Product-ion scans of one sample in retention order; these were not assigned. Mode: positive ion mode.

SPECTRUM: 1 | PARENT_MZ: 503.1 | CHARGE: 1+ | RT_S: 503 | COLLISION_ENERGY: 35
peak	mass/charge	Abund (%)
1	485.7	3
2	484.8	9
3	415.1	26
4	409.0	3
5	389.1	4
6	341.1	9
7	298.8	7
8	298.1	1
9	297.5	1
10	281.0	100
11	265.1	6
12	249.0	1
13	221.0	7

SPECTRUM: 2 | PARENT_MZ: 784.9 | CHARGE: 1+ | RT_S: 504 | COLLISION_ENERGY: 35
peak	mass/charge	Abund (%)
1	784.7	30
2	767.0	11
3	766.3	21
4	765.5	25
5	696.8	26
6	691.0	25
7	688.5	46
8	684.6	7
9	671.0	98
10	670.0	100
11	653.0	79
12	647.1	8
13	581.2	12
14	577.9	10
15	556.9	26
16	535.3	8
17	515.4	9
18	512.5	12

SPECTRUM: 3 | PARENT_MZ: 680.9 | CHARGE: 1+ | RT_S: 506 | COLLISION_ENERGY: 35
peak	mass/charge	Abund (%)
1	671.9	4
2	663.8	6
3	662.9	5
4	662.2	6
5	639.8	1
6	604.4	1
7	600.5	3
8	586.9	100
9	569.1	4
10	567.2	3
11	566.3	12
12	544.7	8
13	511.0	1
14	492.3	3
15	491.0	4
16	454.2	1
17	453.0	3
18	243.1	1

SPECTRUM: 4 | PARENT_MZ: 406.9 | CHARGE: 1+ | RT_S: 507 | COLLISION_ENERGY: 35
peak	mass/charge	Abund (%)
1	406.9	16
2	389.9	16
3	388.9	100
4	388.3	54
5	387.3	35
6	386.1	11
7	383.7	11
8	366.0	8
9	330.2	7
10	314.0	6
11	313.0	65
12	312.0	33
13	311.0	13
14	309.9	7
15	300.8	7
16	293.2	73
17	271.1	15
18	181.0	13

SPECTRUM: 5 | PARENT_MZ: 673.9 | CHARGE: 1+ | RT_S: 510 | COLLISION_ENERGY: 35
peak	mass/charge	Abund (%)
1	658.8	48
2	658.0	24
3	639.5	5
4	630.2	5
5	587.5	4
6	582.3	22
7	581.0	7
8	579.6	26
9	578.5	6
10	563.0	15
11	561.9	100
12	561.1	45
13	544.7	16
14	539.6	8
15	538.9	4
16	516.7	8
17	473.2	6
18	318.4	4

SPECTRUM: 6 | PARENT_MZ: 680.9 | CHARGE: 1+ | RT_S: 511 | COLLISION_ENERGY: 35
peak	mass/charge	Abund (%)
1	671.3	5
2	662.8	4
3	662.0	8
4	660.0	4
5	586.9	100
6	586.3	4
7	584.6	3
8	568.2	2
9	566.9	7
10	566.2	4
11	549.4	2
12	545.0	2
13	493.1	4
14	482.5	6
15	473.0	2
16	430.7	2
17	415.3	3
18	406.9	2

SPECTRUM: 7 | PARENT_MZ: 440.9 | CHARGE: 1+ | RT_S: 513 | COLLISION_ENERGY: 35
peak	mass/charge	Abund (%)
1	425.0	28
2	424.1	54
3	423.1	100
4	410.3	5
5	401.1	10
6	400.5	5
7	397.6	6
8	382.9	8
9	363.4	5
10	347.9	23
11	346.8	14
12	328.1	19
13	327.0	29
14	315.3	9
15	305.9	16
16	305.2	21
17	219.1	13
18	158.9	55

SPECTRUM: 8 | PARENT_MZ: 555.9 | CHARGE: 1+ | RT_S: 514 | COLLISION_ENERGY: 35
peak	mass/charge	Abund (%)
1	540.0	100
2	539.4	13
3	538.7	31
4	526.3	2
5	497.3	2
6	479.0	2
7	477.8	2
8	463.0	23
9	462.0	7
10	444.8	2
11	443.1	73
12	442.4	22
13	426.0	2
14	424.6	4
15	421.1	14
16	367.1	2
17	349.0	3
18	307.3	7

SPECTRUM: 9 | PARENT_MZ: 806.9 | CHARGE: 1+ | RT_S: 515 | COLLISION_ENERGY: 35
peak	mass/charge	Abund (%)
1	790.1	100
2	789.5	7
3	788.7	29
4	786.0	14
5	770.9	36
6	728.1	12
7	719.1	10
8	707.3	14
9	692.8	66
10	692.2	65
11	671.1	63
12	668.1	11
13	660.6	12
14	657.1	9
15	534.8	21
16	460.3	8
17	446.0	78
18	303.9	7

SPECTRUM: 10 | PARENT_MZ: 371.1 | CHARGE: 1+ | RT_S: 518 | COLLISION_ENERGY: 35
peak	mass/charge	Abund (%)
1	355.0	100
2	352.8	5
3	283.1	2
4	282.2	3
5	281.0	1
6	277.0	1
7	259.3	1
8	258.6	2
9	240.4	2
10	146.9	3
11	129.1	3

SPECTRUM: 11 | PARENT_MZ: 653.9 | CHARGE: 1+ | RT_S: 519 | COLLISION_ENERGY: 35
peak	mass/charge	Abund (%)
1	637.0	81
2	635.8	27
3	635.1	40
4	560.1	32
5	559.0	23
6	542.3	17
7	540.6	10
8	539.9	100
9	539.2	85
10	535.4	16
11	522.0	13
12	520.7	13
13	518.1	12
14	491.3	17
15	490.7	11
16	445.3	15
17	381.0	10
18	357.0	27

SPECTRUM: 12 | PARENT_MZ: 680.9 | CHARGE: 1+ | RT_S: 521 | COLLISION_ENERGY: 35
peak	mass/charge	Abund (%)
1	663.1	23
2	662.0	15
3	643.2	3
4	633.1	5
5	603.5	3
6	599.3	8
7	586.9	100
8	586.2	13
9	584.5	5
10	567.3	14
11	566.7	8
12	565.9	13
13	560.4	3
14	544.8	8
15	542.2	3
16	441.0	3
17	431.0	11
18	413.9	3

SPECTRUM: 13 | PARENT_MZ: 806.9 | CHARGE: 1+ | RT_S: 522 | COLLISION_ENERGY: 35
peak	mass/charge	Abund (%)
1	790.0	24
2	788.7	100
3	787.4	6
4	784.4	53
5	764.0	10
6	713.1	7
7	712.1	17
8	695.5	21
9	692.9	15
10	675.2	37
11	674.2	23
12	670.3	12
13	618.0	24
14	534.1	10
15	523.0	7
16	441.3	6

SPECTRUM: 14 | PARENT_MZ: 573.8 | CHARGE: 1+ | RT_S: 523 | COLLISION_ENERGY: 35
peak	mass/charge	Abund (%)
1	573.5	14
2	556.9	9
3	556.1	71
4	554.9	40
5	530.9	12
6	528.5	10
7	502.5	14
8	497.4	11
9	480.1	30
10	479.0	75
11	460.1	53
12	458.9	100
13	441.5	8
14	438.4	9
15	437.2	22
16	416.1	10
17	345.1	23
18	291.3	15

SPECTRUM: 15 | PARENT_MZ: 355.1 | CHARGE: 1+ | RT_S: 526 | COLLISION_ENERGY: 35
peak	mass/charge	Abund (%)
1	339.1	4
2	285.0	14
3	284.4	1
4	269.0	1
5	267.0	100

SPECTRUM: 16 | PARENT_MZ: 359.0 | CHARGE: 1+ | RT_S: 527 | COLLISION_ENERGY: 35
peak	mass/charge	Abund (%)
1	343.1	5
2	342.1	3
3	341.1	100
4	327.0	12
5	315.1	2
6	289.0	2
7	288.0	2
8	287.2	3
9	286.2	2
10	271.0	13
11	270.0	28
12	269.1	22
13	268.1	6
14	267.1	2
15	264.9	2
16	245.0	2
17	193.2	1

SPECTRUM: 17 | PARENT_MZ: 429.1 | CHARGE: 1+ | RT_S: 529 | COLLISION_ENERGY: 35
peak	mass/charge	Abund (%)
1	410.8	3
2	358.6	10
3	357.5	1
4	341.0	100
5	335.1	5
6	319.0	5
7	315.1	8
8	293.0	13
9	208.9	2

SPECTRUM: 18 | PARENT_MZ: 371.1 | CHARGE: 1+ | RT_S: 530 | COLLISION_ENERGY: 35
peak	mass/charge	Abund (%)
1	355.1	100
2	352.9	5
3	283.1	4
4	282.0	3
5	281.0	2
6	277.0	3
7	259.3	2
8	258.5	1
9	240.7	1
10	147.0	3
11	129.1	3

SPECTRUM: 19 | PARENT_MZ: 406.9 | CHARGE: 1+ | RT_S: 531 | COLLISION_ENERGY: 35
peak	mass/charge	Abund (%)
1	406.9	13
2	390.0	14
3	388.8	100
4	387.8	27
5	386.3	8
6	378.2	5
7	365.7	4
8	365.1	11
9	335.0	3
10	329.8	3
11	327.3	4
12	313.0	26
13	311.9	35
14	310.7	8
15	293.1	75
16	291.9	18
17	271.2	4
18	200.9	6

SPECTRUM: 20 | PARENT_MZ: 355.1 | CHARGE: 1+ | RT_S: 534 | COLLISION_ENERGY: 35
peak	mass/charge	Abund (%)
1	339.2	3
2	284.9	13
3	267.0	100

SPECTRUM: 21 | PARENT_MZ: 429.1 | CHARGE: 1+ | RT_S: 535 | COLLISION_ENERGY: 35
peak	mass/charge	Abund (%)
1	411.0	3
2	358.7	9
3	357.8	3
4	341.0	100
5	334.9	4
6	318.9	7
7	315.1	6
8	314.5	1
9	293.0	19
10	208.9	2

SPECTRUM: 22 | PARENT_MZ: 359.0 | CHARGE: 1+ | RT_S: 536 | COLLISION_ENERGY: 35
peak	mass/charge	Abund (%)
1	358.7	4
2	344.7	1
3	343.0	4
4	341.9	5
5	340.9	100
6	327.1	7
7	313.1	2
8	302.2	1
9	288.9	2
10	287.9	5
11	286.8	5
12	285.2	1
13	271.1	9
14	270.0	28
15	269.0	20
16	267.9	9
17	264.9	3
18	245.0	1

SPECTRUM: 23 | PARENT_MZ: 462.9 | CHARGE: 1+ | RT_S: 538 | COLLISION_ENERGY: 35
peak	mass/charge	Abund (%)
1	463.1	22
2	445.9	54
3	444.9	100
4	444.0	24
5	439.9	5
6	422.1	32
7	421.2	4
8	419.2	6
9	398.8	8
10	391.1	17
11	386.6	8
12	368.9	47
13	349.0	34
14	347.9	10
15	343.8	5
16	326.8	10
17	316.2	5
18	159.0	5

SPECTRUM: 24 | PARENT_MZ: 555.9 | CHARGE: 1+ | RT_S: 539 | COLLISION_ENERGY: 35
peak	mass/charge	Abund (%)
1	556.3	6
2	539.9	100
3	539.0	36
4	511.1	2
5	510.4	1
6	463.0	14
7	461.8	4
8	460.8	2
9	442.9	75
10	425.1	2
11	420.6	6
12	392.1	2
13	365.1	1
14	349.0	1
15	338.8	2
16	307.1	3
17	290.9	1

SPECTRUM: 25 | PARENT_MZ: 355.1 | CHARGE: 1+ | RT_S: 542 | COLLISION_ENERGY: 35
peak	mass/charge	Abund (%)
1	339.2	4
2	337.1	1
3	285.0	14
4	269.1	1
5	266.9	100

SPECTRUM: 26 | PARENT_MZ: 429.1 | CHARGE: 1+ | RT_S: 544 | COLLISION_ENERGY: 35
peak	mass/charge	Abund (%)
1	410.9	3
2	358.5	10
3	357.6	2
4	341.0	100
5	334.9	6
6	332.9	1
7	319.0	6
8	315.0	8
9	293.0	16
10	209.0	2

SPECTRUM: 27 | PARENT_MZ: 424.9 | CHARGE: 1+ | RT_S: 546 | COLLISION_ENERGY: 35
peak	mass/charge	Abund (%)
1	407.8	2
2	406.9	21
3	406.2	3
4	396.0	2
5	392.9	2
6	383.8	1
7	381.2	4
8	349.1	3
9	348.4	2
10	331.1	10
11	330.4	4
12	311.1	6
13	310.2	7
14	288.9	3
15	269.7	1
16	168.3	1
17	159.0	100

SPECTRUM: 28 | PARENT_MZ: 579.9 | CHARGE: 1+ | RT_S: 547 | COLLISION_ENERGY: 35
peak	mass/charge	Abund (%)
1	565.9	3
2	564.9	100
3	564.1	52
4	563.0	14
5	540.2	8
6	500.8	3
7	488.0	15
8	487.1	23
9	485.4	3
10	468.7	7
11	467.8	52
12	466.9	38
13	451.2	3
14	444.9	13
15	440.7	3
16	429.1	5
17	357.0	5
18	253.9	3

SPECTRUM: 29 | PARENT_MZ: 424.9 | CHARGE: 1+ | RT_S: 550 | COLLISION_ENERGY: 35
peak	mass/charge	Abund (%)
1	425.0	3
2	422.1	1
3	408.1	2
4	407.0	16
5	406.2	10
6	399.5	1
7	365.1	2
8	364.2	1
9	363.0	1
10	357.3	1
11	348.9	1
12	330.9	20
13	329.4	2
14	322.1	2
15	311.0	11
16	310.3	6
17	289.0	2
18	159.0	100

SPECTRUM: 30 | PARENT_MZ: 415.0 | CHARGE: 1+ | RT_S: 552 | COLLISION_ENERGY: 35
peak	mass/charge	Abund (%)
1	399.0	3
2	397.8	1
3	396.9	4
4	344.9	7
5	344.1	3
6	326.9	100
7	321.1	1
8	300.8	2

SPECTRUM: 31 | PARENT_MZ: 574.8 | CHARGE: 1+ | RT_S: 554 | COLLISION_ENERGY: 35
peak	mass/charge	Abund (%)
1	560.0	33
2	558.9	100
3	557.7	16
4	535.8	10
5	489.2	28
6	483.0	67
7	481.5	29
8	463.0	91
9	462.1	25
10	441.3	11
11	414.9	35
12	355.1	76
13	346.1	15
14	281.0	94
15	249.3	10
16	246.2	12
17	221.2	28
18	212.3	9

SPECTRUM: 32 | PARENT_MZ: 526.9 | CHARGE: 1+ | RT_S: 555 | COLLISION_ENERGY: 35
peak	mass/charge	Abund (%)
1	509.0	9
2	508.1	10
3	484.8	1
4	482.2	2
5	469.0	2
6	454.0	2
7	433.0	100
8	430.9	2
9	413.1	8
10	412.1	4
11	391.2	3
12	381.0	1
13	371.5	2
14	339.0	3

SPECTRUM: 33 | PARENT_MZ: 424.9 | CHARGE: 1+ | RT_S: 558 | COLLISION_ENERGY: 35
peak	mass/charge	Abund (%)
1	408.0	1
2	406.9	24
3	406.0	8
4	404.5	3
5	389.0	1
6	384.1	1
7	381.3	5
8	351.7	3
9	349.0	2
10	348.2	2
11	331.0	13
12	330.3	8
13	312.0	2
14	311.0	9
15	310.4	2
16	218.5	1
17	211.3	1
18	158.9	100

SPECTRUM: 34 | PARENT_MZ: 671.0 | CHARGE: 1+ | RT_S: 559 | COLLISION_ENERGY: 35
peak	mass/charge	Abund (%)
1	654.2	22
2	653.4	14
3	652.7	100
4	635.2	20
5	607.6	11
6	584.9	12
7	578.0	9
8	576.9	27
9	556.9	68
10	556.1	51
11	539.8	95
12	534.9	14
13	513.2	8
14	489.0	12
15	430.2	9
16	404.1	11
17	327.1	9
18	295.1	9

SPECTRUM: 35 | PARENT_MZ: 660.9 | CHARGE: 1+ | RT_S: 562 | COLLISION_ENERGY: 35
peak	mass/charge	Abund (%)
1	660.7	22
2	643.7	15
3	642.8	100
4	641.6	38
5	625.0	8
6	619.2	10
7	615.5	12
8	571.9	8
9	567.2	35
10	565.4	7
11	560.3	9
12	547.0	100
13	546.0	76
14	545.1	11
15	528.9	22
16	525.0	78
17	505.4	8
18	394.6	9

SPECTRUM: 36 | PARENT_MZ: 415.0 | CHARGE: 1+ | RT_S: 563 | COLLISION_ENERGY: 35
peak	mass/charge	Abund (%)
1	399.1	3
2	396.9	4
3	344.8	10
4	344.1	2
5	327.0	100
6	321.0	1
7	300.9	2

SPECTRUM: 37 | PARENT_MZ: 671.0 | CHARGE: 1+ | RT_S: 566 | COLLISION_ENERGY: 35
peak	mass/charge	Abund (%)
1	670.8	12
2	661.8	36
3	654.5	7
4	653.7	12
5	652.7	51
6	628.3	8
7	610.7	12
8	593.5	8
9	576.9	15
10	574.8	16
11	556.7	100
12	555.8	49
13	539.8	28
14	534.8	17
15	534.0	17
16	498.1	9
17	291.2	13
18	228.5	24

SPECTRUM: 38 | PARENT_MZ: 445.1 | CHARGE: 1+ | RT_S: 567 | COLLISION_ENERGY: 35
peak	mass/charge	Abund (%)
1	429.1	100
2	427.0	22
3	372.0	2
4	350.9	3
5	341.0	23
6	331.0	6
7	309.0	3

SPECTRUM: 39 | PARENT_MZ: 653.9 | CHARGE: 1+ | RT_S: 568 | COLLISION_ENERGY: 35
peak	mass/charge	Abund (%)
1	636.9	34
2	636.1	35
3	635.1	32
4	634.3	42
5	623.1	23
6	590.9	24
7	560.0	64
8	558.0	18
9	557.2	28
10	540.0	100
11	539.2	87
12	522.6	24
13	425.1	22
14	415.3	21
15	403.2	28
16	356.0	19
17	331.1	22
18	221.3	19

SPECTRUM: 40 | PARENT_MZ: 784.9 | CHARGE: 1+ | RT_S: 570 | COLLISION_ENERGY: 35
peak	mass/charge	Abund (%)
1	767.7	9
2	766.9	50
3	766.0	29
4	747.9	28
5	726.1	23
6	691.1	19
7	680.5	14
8	670.6	100
9	669.9	38
10	653.1	9
11	561.0	13
12	556.8	18
13	537.1	15
14	520.7	32
15	505.8	27
16	502.7	8
17	417.3	11
18	401.1	21

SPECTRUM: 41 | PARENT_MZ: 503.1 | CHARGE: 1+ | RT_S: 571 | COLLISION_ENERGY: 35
peak	mass/charge	Abund (%)
1	485.0	9
2	415.2	21
3	414.6	7
4	408.7	5
5	388.9	6
6	358.5	1
7	341.0	12
8	298.6	6
9	297.6	1
10	281.0	100
11	267.2	1
12	265.1	4
13	249.1	1
14	221.1	7

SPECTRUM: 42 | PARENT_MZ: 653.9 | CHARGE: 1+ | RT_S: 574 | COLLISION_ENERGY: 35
peak	mass/charge	Abund (%)
1	653.7	16
2	636.7	15
3	635.5	28
4	634.5	9
5	612.9	12
6	559.0	20
7	540.7	15
8	540.0	100
9	538.8	15
10	535.1	11
11	517.8	10
12	504.0	14
13	497.6	16
14	475.8	13
15	415.0	12
16	357.2	16
17	355.2	9
18	221.2	17

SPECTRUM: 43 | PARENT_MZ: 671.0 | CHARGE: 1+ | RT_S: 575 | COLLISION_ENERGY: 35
peak	mass/charge	Abund (%)
1	654.0	41
2	653.1	63
3	652.0	55
4	646.7	18
5	640.1	13
6	636.2	19
7	577.1	82
8	575.7	17
9	574.7	16
10	557.0	78
11	556.3	100
12	555.6	14
13	541.0	18
14	539.9	63
15	520.0	26
16	511.0	30
17	502.8	23
18	484.2	21

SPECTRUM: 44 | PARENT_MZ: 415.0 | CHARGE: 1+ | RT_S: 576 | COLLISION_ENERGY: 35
peak	mass/charge	Abund (%)
1	398.9	4
2	397.8	2
3	396.8	5
4	345.1	4
5	344.4	8
6	327.0	100

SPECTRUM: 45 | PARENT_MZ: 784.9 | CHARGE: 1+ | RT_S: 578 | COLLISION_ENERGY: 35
peak	mass/charge	Abund (%)
1	766.4	43
2	751.0	44
3	741.0	55
4	724.6	42
5	691.8	23
6	690.6	65
7	688.8	16
8	671.6	18
9	670.0	100
10	652.5	22
11	614.6	51
12	596.8	26
13	593.0	62
14	513.0	37
15	476.5	21
16	474.0	16
17	419.3	17
18	415.1	23

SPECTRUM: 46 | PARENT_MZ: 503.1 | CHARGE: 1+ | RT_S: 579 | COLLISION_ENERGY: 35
peak	mass/charge	Abund (%)
1	486.0	1
2	485.1	7
3	484.3	1
4	415.0	22
5	409.0	3
6	388.9	4
7	358.7	2
8	341.0	13
9	298.7	6
10	297.8	2
11	281.1	100
12	265.1	5
13	249.1	2
14	221.1	7
15	159.1	1

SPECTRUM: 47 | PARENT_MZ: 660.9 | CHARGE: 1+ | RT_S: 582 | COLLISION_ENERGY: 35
peak	mass/charge	Abund (%)
1	660.9	8
2	644.0	13
3	642.9	79
4	642.1	49
5	625.0	8
6	598.3	15
7	583.9	7
8	566.9	62
9	565.1	17
10	563.9	8
11	547.0	100
12	545.8	58
13	529.0	27
14	524.9	49
15	508.9	9
16	503.0	6
17	474.5	17
18	185.4	8

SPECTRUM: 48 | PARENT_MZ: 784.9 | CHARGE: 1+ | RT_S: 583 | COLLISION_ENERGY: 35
peak	mass/charge	Abund (%)
1	767.7	44
2	766.8	100
3	757.9	50
4	725.5	37
5	720.6	15
6	708.3	11
7	690.7	71
8	670.7	52
9	670.0	54
10	653.0	15
11	652.1	42
12	648.9	72
13	647.7	10
14	631.4	8
15	556.1	14
16	445.6	13

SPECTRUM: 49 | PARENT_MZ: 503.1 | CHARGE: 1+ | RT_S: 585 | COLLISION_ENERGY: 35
peak	mass/charge	Abund (%)
1	503.1	2
2	485.8	2
3	484.9	7
4	426.7	1
5	415.1	30
6	408.9	5
7	389.0	5
8	341.1	13
9	299.0	7
10	298.4	5
11	297.3	1
12	281.1	100
13	265.1	4
14	221.0	7

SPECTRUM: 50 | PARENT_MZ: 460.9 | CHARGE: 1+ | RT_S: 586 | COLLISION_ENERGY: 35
peak	mass/charge	Abund (%)
1	446.0	28
2	445.0	100
3	432.4	3
4	429.1	3
5	421.8	3
6	420.9	14
7	417.6	3
8	389.8	3
9	381.8	3
10	369.0	33
11	367.0	5
12	349.0	17
13	348.0	4
14	342.0	3
15	317.5	3
16	312.1	4
17	275.1	4
18	159.1	4

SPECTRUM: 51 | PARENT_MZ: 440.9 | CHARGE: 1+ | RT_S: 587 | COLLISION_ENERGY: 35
peak	mass/charge	Abund (%)
1	440.6	9
2	425.5	9
3	424.9	36
4	424.0	92
5	423.2	100
6	411.9	8
7	409.8	16
8	401.1	23
9	396.9	11
10	348.4	14
11	347.3	46
12	345.1	13
13	328.1	18
14	327.0	11
15	315.3	11
16	303.1	12
17	253.1	14
18	159.0	46

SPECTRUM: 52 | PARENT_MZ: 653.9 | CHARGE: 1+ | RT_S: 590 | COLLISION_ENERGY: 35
peak	mass/charge	Abund (%)
1	636.9	14
2	636.2	43
3	635.3	28
4	630.2	9
5	582.2	7
6	559.9	26
7	559.1	38
8	549.3	19
9	540.1	100
10	538.9	52
11	523.0	10
12	471.1	7
13	429.4	16
14	415.2	8
15	355.2	7
16	345.4	9
17	267.1	14
18	221.2	16

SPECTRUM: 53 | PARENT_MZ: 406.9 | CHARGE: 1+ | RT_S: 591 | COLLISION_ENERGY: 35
peak	mass/charge	Abund (%)
1	407.0	22
2	389.9	20
3	389.0	100
4	388.0	75
5	365.7	6
6	364.9	6
7	363.3	7
8	346.3	6
9	345.3	6
10	313.0	68
11	312.0	88
12	310.3	9
13	301.0	9
14	293.2	96
15	292.4	21
16	291.2	6
17	233.0	9
18	141.0	5

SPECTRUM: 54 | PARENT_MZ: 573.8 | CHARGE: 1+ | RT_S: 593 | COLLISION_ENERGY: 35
peak	mass/charge	Abund (%)
1	564.4	4
2	556.8	7
3	556.1	15
4	555.2	20
5	552.2	4
6	496.7	4
7	495.3	4
8	480.0	15
9	478.9	19
10	475.2	4
11	460.0	27
12	458.9	100
13	446.2	3
14	437.1	3
15	410.4	4
16	407.7	3
17	307.2	3
18	291.2	5

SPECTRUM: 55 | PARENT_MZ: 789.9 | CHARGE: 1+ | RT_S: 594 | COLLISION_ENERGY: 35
peak	mass/charge	Abund (%)
1	789.8	24
2	772.9	31
3	771.4	86
4	758.6	35
5	742.2	9
6	738.4	100
7	725.3	18
8	713.1	11
9	696.1	13
10	695.3	15
11	675.8	82
12	654.2	16
13	636.2	14
14	601.3	24
15	505.3	16
16	490.1	9
17	469.5	17
18	393.0	16

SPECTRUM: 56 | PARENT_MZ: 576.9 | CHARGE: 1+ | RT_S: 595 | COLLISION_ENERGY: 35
peak	mass/charge	Abund (%)
1	560.0	53
2	559.1	93
3	558.4	69
4	489.2	26
5	483.2	49
6	482.1	38
7	481.3	22
8	463.0	62
9	462.0	38
10	459.8	21
11	445.1	45
12	441.0	22
13	435.1	17
14	415.0	88
15	355.2	79
16	281.1	73
17	267.0	43
18	221.1	100

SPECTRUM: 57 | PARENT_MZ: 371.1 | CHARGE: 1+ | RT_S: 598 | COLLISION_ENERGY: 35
peak	mass/charge	Abund (%)
1	370.9	1
2	355.1	100
3	353.8	1
4	352.9	5
5	283.2	1
6	282.1	2
7	281.2	1
8	276.9	3
9	258.8	3
10	257.0	1
11	240.5	1
12	147.0	3
13	129.0	4

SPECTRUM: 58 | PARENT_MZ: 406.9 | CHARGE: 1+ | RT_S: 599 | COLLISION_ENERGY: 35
peak	mass/charge	Abund (%)
1	406.8	26
2	389.9	27
3	389.0	77
4	388.4	100
5	386.9	9
6	382.5	7
7	376.9	8
8	371.2	7
9	360.3	8
10	352.2	7
11	313.0	82
12	311.9	43
13	309.2	6
14	294.1	7
15	293.1	87
16	292.4	30
17	271.2	8
18	141.1	7

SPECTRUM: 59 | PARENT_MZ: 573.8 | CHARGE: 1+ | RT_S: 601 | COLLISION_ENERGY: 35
peak	mass/charge	Abund (%)
1	573.8	12
2	556.9	21
3	555.8	50
4	554.9	67
5	553.7	6
6	531.1	12
7	510.3	12
8	480.1	62
9	478.8	55
10	477.1	8
11	476.1	8
12	473.1	7
13	460.0	33
14	458.9	100
15	441.3	18
16	344.6	12
17	307.3	12
18	304.9	6

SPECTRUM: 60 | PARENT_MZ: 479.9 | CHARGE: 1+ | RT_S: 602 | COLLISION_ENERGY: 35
peak	mass/charge	Abund (%)
1	480.2	1
2	463.1	4
3	461.9	26
4	460.9	10
5	444.9	2
6	437.1	2
7	435.4	2
8	420.2	1
9	403.3	1
10	385.9	100
11	385.2	10
12	384.0	2
13	369.9	1
14	366.1	2
15	365.1	8
16	349.1	2
17	344.1	2
18	307.0	2

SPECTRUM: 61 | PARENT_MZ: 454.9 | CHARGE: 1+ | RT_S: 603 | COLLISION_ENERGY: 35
peak	mass/charge	Abund (%)
1	439.8	5
2	438.0	7
3	436.8	100
4	410.9	6
5	400.2	5
6	379.0	11
7	363.3	5
8	361.0	48
9	360.1	16
10	359.0	7
11	358.1	6
12	343.2	4
13	341.1	26
14	340.1	8
15	318.8	7
16	310.2	7
17	288.9	11
18	287.1	5

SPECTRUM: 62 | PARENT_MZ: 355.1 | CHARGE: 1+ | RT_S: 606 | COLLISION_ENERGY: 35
peak	mass/charge	Abund (%)
1	339.1	5
2	337.1	1
3	284.9	15
4	269.1	1
5	267.0	100

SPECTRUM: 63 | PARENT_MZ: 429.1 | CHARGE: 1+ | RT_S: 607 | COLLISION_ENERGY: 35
peak	mass/charge	Abund (%)
1	410.9	2
2	358.6	11
3	341.1	100
4	335.0	4
5	319.0	6
6	315.1	7
7	293.1	17
8	209.0	1

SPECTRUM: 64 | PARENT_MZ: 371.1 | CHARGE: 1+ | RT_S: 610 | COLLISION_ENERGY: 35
peak	mass/charge	Abund (%)
1	355.1	100
2	352.8	7
3	283.2	3
4	282.2	2
5	281.3	1
6	276.8	2
7	258.8	4
8	240.6	2
9	146.9	3
10	129.1	3

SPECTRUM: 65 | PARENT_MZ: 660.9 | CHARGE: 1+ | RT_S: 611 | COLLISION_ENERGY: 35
peak	mass/charge	Abund (%)
1	643.7	15
2	642.8	100
3	603.6	10
4	601.2	8
5	584.6	9
6	567.0	45
7	566.3	45
8	565.2	19
9	564.3	15
10	559.4	14
11	556.4	7
12	547.0	70
13	546.1	41
14	545.2	11
15	528.7	6
16	528.1	11
17	525.0	35
18	524.2	11

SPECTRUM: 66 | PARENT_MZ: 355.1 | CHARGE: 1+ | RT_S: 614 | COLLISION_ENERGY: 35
peak	mass/charge	Abund (%)
1	339.1	4
2	284.8	16
3	269.0	2
4	267.0	100

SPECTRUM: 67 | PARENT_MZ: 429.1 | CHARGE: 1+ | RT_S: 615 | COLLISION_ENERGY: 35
peak	mass/charge	Abund (%)
1	410.8	3
2	358.7	10
3	357.7	2
4	341.0	100
5	335.0	7
6	319.0	5
7	315.1	7
8	293.1	19
9	208.9	2

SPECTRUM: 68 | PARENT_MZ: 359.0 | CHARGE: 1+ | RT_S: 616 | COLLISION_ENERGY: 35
peak	mass/charge	Abund (%)
1	344.6	2
2	343.0	4
3	342.1	3
4	341.0	100
5	327.1	11
6	315.1	1
7	289.0	1
8	287.9	6
9	286.7	3
10	271.0	11
11	270.1	29
12	269.1	22
13	268.1	10
14	267.0	1
15	264.9	5
16	247.1	1
17	245.0	1
18	223.2	1

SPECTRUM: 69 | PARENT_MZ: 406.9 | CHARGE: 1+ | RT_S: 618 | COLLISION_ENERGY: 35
peak	mass/charge	Abund (%)
1	406.9	17
2	392.2	3
3	389.8	6
4	388.7	100
5	387.9	26
6	385.6	3
7	371.6	3
8	366.0	3
9	364.8	5
10	360.2	2
11	335.0	4
12	330.3	12
13	313.0	31
14	312.0	28
15	293.2	33
16	292.5	14
17	223.2	2
18	211.0	5

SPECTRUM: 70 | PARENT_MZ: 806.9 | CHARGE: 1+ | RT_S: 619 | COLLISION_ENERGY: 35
peak	mass/charge	Abund (%)
1	789.8	26
2	788.9	100
3	787.6	39
4	770.6	15
5	693.1	82
6	692.0	97
7	677.1	28
8	675.1	29
9	655.5	18
10	652.9	30
11	644.3	48
12	620.0	42

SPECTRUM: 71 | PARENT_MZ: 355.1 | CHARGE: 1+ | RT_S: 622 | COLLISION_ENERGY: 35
peak	mass/charge	Abund (%)
1	339.1	4
2	337.0	1
3	284.9	13
4	269.1	1
5	267.0	100

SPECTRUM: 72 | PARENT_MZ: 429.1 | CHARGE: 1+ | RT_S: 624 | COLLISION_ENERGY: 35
peak	mass/charge	Abund (%)
1	410.9	2
2	358.5	10
3	357.5	1
4	341.1	100
5	334.9	5
6	319.0	5
7	315.1	7
8	293.0	15
9	208.7	1

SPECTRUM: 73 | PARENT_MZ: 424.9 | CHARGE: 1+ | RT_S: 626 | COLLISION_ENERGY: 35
peak	mass/charge	Abund (%)
1	425.1	3
2	407.6	2
3	406.9	26
4	405.8	6
5	382.8	1
6	348.9	3
7	348.3	2
8	337.1	1
9	331.1	15
10	330.2	6
11	312.8	2
12	310.9	10
13	309.9	1
14	297.3	2
15	292.8	1
16	201.0	1
17	159.0	100

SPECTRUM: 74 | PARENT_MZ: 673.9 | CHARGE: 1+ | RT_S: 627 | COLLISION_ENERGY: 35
peak	mass/charge	Abund (%)
1	658.6	85
2	656.9	35
3	616.9	7
4	613.6	5
5	607.9	10
6	599.6	12
7	582.7	11
8	581.9	34
9	580.9	17
10	579.7	23
11	562.6	14
12	561.7	100
13	560.7	16
14	556.2	7
15	544.9	34
16	540.0	16
17	539.3	10
18	232.7	6

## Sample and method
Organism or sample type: Homo sapiens
MS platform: Thermo LTQ XL
Fraction: gel slice F
Method: gel loaded with 2ug_Protein
Treatment: exercise on treadmill
Material: sweat
Sample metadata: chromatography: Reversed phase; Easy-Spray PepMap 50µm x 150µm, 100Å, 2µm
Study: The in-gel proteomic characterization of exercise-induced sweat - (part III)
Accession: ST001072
